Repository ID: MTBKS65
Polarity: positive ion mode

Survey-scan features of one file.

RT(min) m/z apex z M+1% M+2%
40.97 315.093 1.6e4 - - -
41.00 117.589 1.5e4 - - -
41.03 381.035 3.7e4 - - -
41.03 253.086 1.8e4 - - -
41.03 718.583 9.3e3 - - -
41.06 1118.762 1.3e4 - - -
41.06 378.018 8.7e3 - - -
41.06 610.210 8.5e3 - - -
41.06 143.118 7.6e3 - - -
41.09 399.357 3.0e4 - - -
41.09 309.997 1.7e4 - - -
41.12 382.029 2.9e4 - - -
41.12 223.591 9.2e3 - - -
41.15 339.345 2.4e4 - - -
41.15 189.015 1.7e4 - - -
41.18 383.367 1.5e4 - - -
41.18 405.196 1.4e4 - - -
41.18 540.938 1.0e4 - - -
41.21 470.356 3.0e4 - - -
41.21 117.590 9.6e3 - - -
41.21 432.237 5.5e3 - - -
41.24 188.019 2.3e4 - - -
41.24 358.368 2.1e4 - - -
41.24 253.085 1.5e4 - - -
41.24 541.615 1.3e4 - - -
41.24 779.503 1.2e4 - - -
41.24 143.117 1.0e4 - - -
41.27 541.281 3.8e4 - - -
41.27 341.250 1.5e4 - - -
41.27 540.621 1.1e4 - - -
41.27 224.185 8.7e3 - - -
41.30 811.919 3.2e4 - - -
41.30 389.111 1.6e4 - - -
41.30 198.185 1.2e4 - - -
41.30 304.645 1.1e4 - - -
41.30 811.877 8.7e3 - - -
41.33 454.287 2.7e4 - - -
41.33 338.334 1.4e4 - - -
41.33 726.377 1.2e4 - - -
41.33 778.558 8.6e3 - - -
